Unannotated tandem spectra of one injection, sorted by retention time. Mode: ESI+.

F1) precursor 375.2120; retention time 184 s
105.0702 21
119.0904 13
143.0917 14
144.0590 12
186.1174 11
191.0755 13
195.0995 15
209.1309 12
217.0490 17
249.0552 11
265.1537 13
267.1865 11
298.1307 15
301.1892 12
332.1398 12
364.1506 15
373.1993 42
375.2148 100

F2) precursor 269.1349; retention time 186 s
119.0861 10
140.0313 10
143.0861 9
146.0848 8
147.1186 9
179.9915 10
191.0687 9
203.0238 9
207.1310 9
222.0956 10
223.0886 10
235.1336 9
241.1071 10
249.2345 11
252.7440 8
262.1871 9
267.1520 16
269.1351 100

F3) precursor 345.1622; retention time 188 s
105.0663 16
129.0709 12
155.0704 19
159.1154 10
173.0770 22
179.0849 10
195.1138 10
217.1047 29
223.1290 15
239.1397 12
242.1004 10
245.1114 12
249.1852 10
269.1360 20
272.0860 10
343.1546 12
343.2197 12
345.1589 100

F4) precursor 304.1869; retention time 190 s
131.0842 7
133.1058 6
135.0807 5
145.0693 7
145.1011 5
167.1146 6
171.1108 8
191.1078 5
203.1080 4
223.1282 5
233.1545 5
245.1130 5
269.1526 6
271.1710 4
287.1610 8
289.1792 6
302.1673 12
304.1882 100

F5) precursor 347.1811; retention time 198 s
189.0897 2
189.1252 1
195.0939 2
207.0993 14
208.1063 4
247.1293 2
261.1442 2
262.1536 8
263.1521 2
303.1544 6
304.1613 2
313.1749 2
329.1807 2
330.1751 2
331.1852 4
332.1905 2
345.1647 11
347.1825 100

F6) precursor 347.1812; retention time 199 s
105.0680 1
149.0944 2
153.0522 1
165.0512 1
177.0882 1
189.0887 2
205.0826 2
206.0807 1
207.0983 5
231.1025 1
262.1530 2
289.1394 2
303.1566 3
330.1778 1
331.1881 2
332.1862 1
345.1675 7
347.1831 100

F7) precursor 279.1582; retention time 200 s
145.1006 66
161.0641 83
203.1066 56
208.1094 98
209.0809 78
210.0909 74
224.1422 87
235.0933 77
235.1342 77
236.0986 72
251.1324 82
252.1342 72
261.0728 57
261.1513 67
263.2029 68
277.1401 100
277.2119 79
279.1565 60

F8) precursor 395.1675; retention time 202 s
121.0663 8
199.0951 7
202.0746 9
207.0988 14
223.1344 7
225.0786 7
237.0538 8
261.0986 8
263.1739 8
282.1039 8
308.0717 7
319.2311 7
347.1393 7
357.2031 9
364.1432 7
392.2110 11
393.2183 23
395.1681 100

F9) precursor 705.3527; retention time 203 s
207.0984 29
208.1038 4
261.1427 8
278.1405 4
319.1500 7
363.1747 7
365.1921 100
366.1946 23
367.1955 5

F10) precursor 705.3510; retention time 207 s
195.0950 9
205.0815 15
207.1008 21
219.0987 9
220.1033 10
229.0730 8
319.1579 9
320.1528 7
321.1699 7
331.1885 11
345.1432 6
349.1944 7
363.1715 9
364.1527 6
365.1941 100
366.1973 20
377.1936 7
613.2853 6

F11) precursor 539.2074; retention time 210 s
171.0639 7
196.0909 6
206.0099 7
209.0469 6
241.1971 6
271.1480 6
279.0608 7
320.1821 7
331.1764 9
349.1548 7
351.0540 7
351.6696 8
362.1640 6
420.2893 6
472.5122 7
482.8740 7
537.3508 12
539.2114 100

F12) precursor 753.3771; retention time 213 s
171.0456 10
173.0174 11
191.0686 23
195.0999 13
199.0696 17
214.0485 10
365.1975 15
369.1362 12
371.1761 13
375.1797 11
389.1968 100
390.1986 17
391.2084 12
393.1615 16
405.1618 14
408.2120 15
411.1686 32
413.1894 10

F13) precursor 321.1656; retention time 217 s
99.0804 8
104.0667 10
127.1075 9
131.0829 8
135.0849 12
150.9966 9
161.0936 9
162.9751 15
183.0293 13
237.1603 14
240.9894 9
245.0889 9
257.0908 9
259.0732 9
301.2144 20
319.1872 28
319.2194 9
321.1651 100

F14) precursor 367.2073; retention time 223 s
135.0767 6
165.0505 7
195.0986 6
205.0832 12
207.0987 64
208.1039 10
221.1137 18
235.1272 10
259.0927 10
261.1104 6
261.1429 10
277.1068 9
279.1181 12
331.1868 20
333.2024 31
349.1961 6
365.1937 12
367.2087 100

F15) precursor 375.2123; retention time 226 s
119.0848 12
151.0374 19
152.0455 18
189.0895 16
191.0672 85
192.0733 15
229.1213 17
230.1253 13
231.1310 12
240.1010 14
245.1145 25
246.1235 56
287.1247 34
297.1870 21
327.1547 23
357.2013 32
373.1988 85
375.2145 100

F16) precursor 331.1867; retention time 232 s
91.0539 10
109.0986 11
115.0534 12
119.0889 10
129.0693 10
143.0875 13
157.0975 10
173.1341 10
175.1075 10
185.1276 12
257.0591 10
259.1310 15
295.1569 10
297.1876 12
313.1841 26
315.1904 13
329.1732 22
331.1870 100

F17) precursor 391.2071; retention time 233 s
151.0358 19
175.0711 8
179.0681 10
191.0674 100
192.0716 10
205.0840 11
245.1160 25
246.1194 8
247.1286 21
263.0883 17
285.1072 9
303.1198 17
343.1475 11
355.1904 9
357.2010 11
359.2184 8
389.1936 6
391.2100 25

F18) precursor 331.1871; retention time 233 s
122.0364 8
137.0608 10
137.1307 9
143.0766 9
145.1193 12
148.0955 9
163.0813 8
171.0896 10
186.0795 9
195.1163 8
213.1319 9
227.0794 9
231.1386 8
245.1228 9
261.0475 8
313.2358 10
329.1716 26
331.1857 100

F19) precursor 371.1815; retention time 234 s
117.0705 41
123.0763 35
147.9769 35
191.0703 43
227.1034 34
240.1068 41
243.1232 36
285.9381 36
287.1215 37
295.1670 39
295.1925 38
295.9562 36
322.1863 44
327.1583 80
329.0929 36
369.1855 46
369.2940 34
371.1817 100

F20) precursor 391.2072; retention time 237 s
135.0787 9
151.0361 12
165.0510 5
191.0685 100
192.0709 10
205.0828 5
207.0605 6
231.0999 6
235.1305 11
245.1144 20
247.1294 18
287.1610 10
303.1207 28
304.1231 5
355.1903 7
357.2034 5
389.1930 5
391.2076 30

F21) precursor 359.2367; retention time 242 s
157.0998 3
161.0947 2
187.1117 3
199.1131 3
199.1453 3
203.1401 3
207.0995 3
239.1364 3
261.1468 2
262.1485 3
279.1791 3
306.1816 3
313.2132 4
339.1959 4
341.2079 4
342.2159 3
357.2041 31
359.2411 100

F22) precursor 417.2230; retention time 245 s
175.0726 15
177.0529 36
179.0673 100
199.0729 16
215.1033 20
217.0839 32
219.0980 69
245.1158 32
257.1132 17
259.1272 34
273.1472 18
285.1468 68
289.1423 18
313.1747 16
353.1690 23
369.1671 16
371.1824 76
417.2231 52

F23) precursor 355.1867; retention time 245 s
141.0694 33
143.0812 29
154.1582 30
161.1310 70
170.0316 29
175.1346 62
181.1095 30
187.1125 39
197.0224 30
199.1195 31
205.0860 32
210.0456 35
273.1535 32
279.1931 54
315.2077 33
317.2101 33
320.6802 30
355.1865 100

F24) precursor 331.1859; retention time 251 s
97.0641 6
131.0865 11
151.0065 6
155.0716 7
159.0876 6
165.0968 7
203.1231 6
211.1144 6
217.1167 9
225.1251 6
245.0885 6
257.0656 6
273.1866 9
283.1281 7
287.1915 7
315.1984 10
329.1733 19
331.1884 100

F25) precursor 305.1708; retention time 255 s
121.0242 18
136.0491 8
147.0752 8
175.0767 8
175.1084 11
176.0807 17
177.0552 10
187.1497 12
206.1285 74
207.0962 28
217.0832 100
218.0867 24
229.1608 9
231.1344 7
247.1297 14
247.1670 8
264.1948 11
305.1714 35

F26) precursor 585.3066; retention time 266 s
118.1195 8
122.0606 8
153.0533 12
167.0020 8
169.0962 8
175.1100 18
177.0510 29
178.0529 8
183.0781 8
202.0552 8
219.0990 19
287.1600 14
305.1030 11
305.1710 100
306.1740 9
307.1842 10
321.1389 28
339.1390 11

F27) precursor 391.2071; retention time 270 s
133.0998 16
151.0391 32
173.1342 14
191.0685 100
193.0854 24
204.0767 18
205.0826 15
233.1106 30
265.1047 15
271.1318 21
299.1250 20
303.1209 26
321.1337 17
345.1653 26
357.2016 84
358.2074 18
389.2452 14
391.2077 28

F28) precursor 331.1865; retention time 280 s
133.0647 5
164.0783 6
165.0502 19
173.0904 8
193.0833 5
201.0483 10
203.0944 6
205.0835 100
206.0853 16
213.1223 5
244.1455 5
245.1127 26
246.1142 6
249.1775 5
285.1456 12
313.1746 12
329.1699 7
331.1877 70

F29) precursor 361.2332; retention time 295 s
95.0471 6
137.0584 8
152.1385 6
157.0606 7
173.1340 6
181.0985 6
183.1183 7
197.1258 7
197.1454 6
235.1700 7
245.1912 6
257.1037 7
291.1262 8
301.1799 6
305.1270 8
316.2086 7
359.2178 49
361.2332 100

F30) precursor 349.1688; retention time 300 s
136.0468 9
178.0470 10
181.0961 13
194.1350 10
211.1122 11
229.1300 19
239.1467 11
247.1605 11
251.1540 9
253.2530 9
261.1345 10
261.1768 20
279.1873 11
297.2072 17
298.2110 10
309.2807 11
331.2231 16
347.2971 100

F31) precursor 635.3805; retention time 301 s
211.1559 54
229.1771 100
247.1959 37
259.2076 18
261.2332 27
279.2527 58
291.2546 38
297.2697 33
307.2950 21
309.2765 48
325.3146 49
331.3047 59
332.3154 27
343.3307 21
347.3713 21
349.3236 55
367.3414 28
368.3463 18

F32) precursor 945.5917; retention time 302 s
211.1582 20
229.1753 26
251.2061 18
269.2249 15
279.2518 23
291.2563 33
297.2677 29
307.2939 15
309.2740 18
325.3133 17
331.3081 57
332.3095 22
349.3237 100
355.3437 20
367.3416 32
635.6650 43
636.6697 19
659.6797 26

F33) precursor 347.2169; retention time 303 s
155.1471 50
164.0317 35
197.1001 35
211.1122 37
223.1844 37
229.1242 81
242.1728 41
249.1393 35
257.1613 59
261.1581 38
279.1890 45
280.1955 42
300.2393 39
309.2062 61
312.7281 38
329.3244 40
331.2306 52
345.2829 100

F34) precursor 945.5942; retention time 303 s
211.1135 18
229.1234 43
247.1415 21
261.1731 19
279.1896 22
291.1912 37
297.2037 30
307.2232 19
309.2047 37
331.2308 82
332.2365 17
343.2514 17
349.2465 100
350.2504 27
355.2624 17
367.2600 57
635.5225 25
659.5255 20

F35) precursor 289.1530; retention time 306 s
109.1257 10
125.1195 13
136.1723 9
155.1389 17
163.1532 14
173.1682 9
174.1564 12
177.0685 11
195.1811 12
207.1914 9
229.1264 13
233.1437 31
234.1472 11
239.2696 9
251.2569 10
273.2438 20
275.2617 28
287.2267 100

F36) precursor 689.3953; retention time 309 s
171.0778 9
172.0863 11
185.0942 9
247.1474 15
251.1574 17
285.1399 9
287.2007 9
291.1949 12
292.2059 18
309.2115 21
355.2232 9
357.2791 17
361.2474 11
376.2973 9
379.2686 100
380.2677 36
381.2775 16
687.5127 12

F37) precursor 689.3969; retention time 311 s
229.0775 11
251.0995 26
270.1610 17
292.1402 20
309.1396 11
326.1414 10
355.1805 18
356.1832 17
357.2014 40
359.2152 13
361.1696 15
361.2293 10
377.1931 12
377.2525 13
379.1829 100
380.1864 25
687.2982 15
687.4017 11

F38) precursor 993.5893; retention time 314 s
233.0472 18
237.0774 24
269.1123 27
285.1087 20
286.1179 17
315.1258 100
331.1574 19
349.1685 78
350.1682 18
353.1596 15
355.1566 83
356.1638 18
367.1805 28
371.1516 21
373.1687 85
379.1865 19
687.3826 33
688.3810 17

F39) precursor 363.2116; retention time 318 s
119.0469 6
128.0629 7
128.9609 9
153.0481 7
159.1175 7
165.0262 7
167.1165 6
199.1091 6
203.0153 6
235.1393 6
263.1577 6
265.1795 6
301.1037 6
305.0955 6
316.0880 7
347.1228 7
361.2360 100
363.2137 47

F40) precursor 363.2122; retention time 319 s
133.1029 4
143.0004 5
147.0824 5
169.0935 5
173.1341 5
189.0862 5
193.0562 6
231.0738 5
243.1946 5
244.1111 5
251.0554 6
268.0948 5
271.0801 4
294.1135 5
343.2254 7
348.2214 5
361.2337 69
363.2148 100

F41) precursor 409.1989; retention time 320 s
121.0664 14
215.0549 10
215.1065 11
241.0507 25
243.0270 12
245.1155 61
279.1559 14
308.1650 11
315.1910 31
320.1602 16
321.1082 11
332.8042 14
333.2052 100
334.0216 11
343.1689 14
350.1665 11
367.1766 15
407.2755 17

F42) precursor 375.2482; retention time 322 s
131.0844 9
185.2036 9
195.0802 9
205.0459 9
207.0479 9
211.1201 9
228.1183 9
263.1225 11
273.0517 13
275.1970 12
277.2081 12
290.1848 15
315.1910 9
333.2545 12
343.2304 10
344.2497 12
373.1638 34
375.2497 100

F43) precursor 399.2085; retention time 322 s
134.0599 8
147.0824 9
205.0537 8
206.1667 8
273.0090 9
280.1452 8
299.0681 10
309.1874 10
319.2230 11
320.6839 8
325.1690 16
333.1964 13
353.2122 9
355.1622 27
361.1868 8
361.2343 100
362.2358 19
369.1242 10

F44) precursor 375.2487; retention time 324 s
91.0557 10
135.0802 9
167.0883 10
175.1431 9
180.9458 9
205.1019 10
205.1390 10
206.1065 9
252.1744 9
256.0770 9
275.0250 10
275.0943 11
277.0984 13
293.1104 12
313.1287 9
349.1761 10
373.1693 28
375.2497 100

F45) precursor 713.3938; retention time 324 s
116.9949 12
164.0739 14
186.0657 11
211.0707 15
291.1679 12
337.1839 14
361.1762 28
361.2332 17
363.2144 100
364.2150 27
375.2126 11
375.2489 29
376.1779 11
376.2537 15
379.1881 52
381.1957 13
385.2066 10
407.2802 11

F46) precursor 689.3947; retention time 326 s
186.0634 10
247.1308 10
271.1317 44
272.1374 9
281.1129 9
293.1108 11
337.1736 9
339.1911 30
355.1559 9
355.1845 13
356.1895 13
357.2044 100
358.2051 24
361.1750 12
377.2548 9
379.1861 31
380.1866 12
381.2233 9

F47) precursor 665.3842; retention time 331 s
190.0963 9
205.0817 33
206.0856 6
207.0978 5
219.0987 5
231.0979 26
333.2033 44
334.2070 9
339.1936 20
355.1554 4
357.2034 100
358.2054 30
367.1806 4

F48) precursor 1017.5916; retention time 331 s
217.0508 14
227.0574 19
235.0638 36
241.0753 19
253.0744 21
286.0962 18
349.1663 34
355.1559 100
356.1627 24
361.1753 15
373.1668 62
374.1660 19
554.2828 14
665.3806 19
671.3540 14
687.3771 15
711.3776 16
713.3953 16

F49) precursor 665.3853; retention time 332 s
190.0954 8
191.0717 7
205.0833 31
207.0984 6
213.1242 8
231.0992 36
271.1301 6
315.1907 11
331.1597 6
333.2032 45
334.2064 8
339.1910 22
340.2009 8
349.1707 9
355.1552 7
355.1840 6
357.2032 100
358.2067 31

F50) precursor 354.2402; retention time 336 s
131.0075 10
151.0061 15
171.1169 10
175.0282 12
191.0675 100
192.0696 14
213.1239 44
215.1060 13
231.0991 71
245.0910 13
275.2015 10
275.2359 10
311.1596 17
329.1426 11
335.1494 11
339.1896 27
352.2480 11
354.2437 14

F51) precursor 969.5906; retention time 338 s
169.0156 37
187.0270 30
237.0512 17
251.0972 19
267.0867 18
331.1583 97
332.1621 27
349.1673 100
350.1728 17
355.1912 25
367.1767 48
443.2031 18
461.2176 22
473.2304 20
623.3590 24
641.3693 22
642.3733 36
659.3829 29

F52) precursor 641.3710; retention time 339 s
165.0511 29
275.1992 5
315.1915 8
331.1582 4
333.2029 100
334.2039 22

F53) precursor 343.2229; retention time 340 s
136.1208 6
137.0582 6
164.1553 6
183.1181 5
205.0362 6
210.1319 6
219.0414 8
223.0510 5
231.0975 7
303.1793 8
315.2286 6
321.1861 6
322.1785 6
325.2097 20
326.1094 6
326.2076 6
341.1991 13
343.2257 100

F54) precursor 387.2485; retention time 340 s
117.0681 8
151.0380 8
157.0978 8
159.1199 8
176.1216 9
187.0278 9
213.1430 7
243.1010 7
271.1372 8
275.1271 9
276.0821 8
276.2375 15
318.7012 10
347.2149 8
349.1667 10
349.2035 8
385.2303 17
387.2496 100

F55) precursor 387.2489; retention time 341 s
143.0882 7
163.1446 7
169.0138 12
169.9873 8
187.0291 12
191.0616 8
194.0832 7
197.1312 11
205.1218 9
232.2276 7
309.2068 9
310.8305 7
331.1611 10
342.2263 9
349.1703 12
364.1920 10
385.2342 21
387.2477 100

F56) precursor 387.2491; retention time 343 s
95.0857 5
166.0836 5
169.0646 6
187.0250 7
201.0881 5
219.2180 6
227.0908 6
240.0198 5
245.1876 5
285.0966 5
286.3279 5
297.1332 5
331.1505 5
331.2257 5
343.1876 6
351.1906 7
385.2341 10
387.2505 100

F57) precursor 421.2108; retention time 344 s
152.0793 9
173.0971 9
180.0712 9
207.1247 10
253.1137 9
289.1051 9
315.1472 9
359.2167 12
372.1927 9
373.1740 18
379.1829 10
381.1554 11
383.1542 9
385.2343 100
386.2400 10
419.1907 11
419.2367 17
421.2070 24

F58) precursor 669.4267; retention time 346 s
135.0762 13
151.0343 12
191.0684 8
206.1268 46
207.1300 6
245.1077 7
247.1291 9
271.1342 5
317.2110 12
333.2037 10
335.2186 100
336.2227 35
339.1910 6
340.1937 6
355.1796 8
357.2010 81
358.2031 34
359.2192 16

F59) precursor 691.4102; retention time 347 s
151.0358 15
173.0187 24
213.0500 6
227.0995 8
228.1077 8
269.1177 7
339.1909 14
340.1951 9
357.2007 100
358.2068 38
359.2169 18
373.1570 6
377.2260 9
379.1844 34
380.1870 10
380.2705 6
388.2355 8
689.3922 7

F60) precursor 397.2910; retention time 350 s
131.0865 10
135.0409 10
138.1088 10
143.0311 11
145.1071 10
197.1844 10
211.0591 9
225.1457 16
254.1853 17
283.1895 17
317.2068 17
323.2185 10
329.1429 13
361.2362 12
362.8260 11
363.2462 18
379.2785 18
397.2915 100

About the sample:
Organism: Cyanobacteria
Mass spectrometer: maXis
Preparation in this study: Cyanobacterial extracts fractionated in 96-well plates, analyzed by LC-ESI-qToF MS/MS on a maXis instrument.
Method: LC-ESI-qToF MS/MS, maXis
Dataset: Cyanobacteria
Accession: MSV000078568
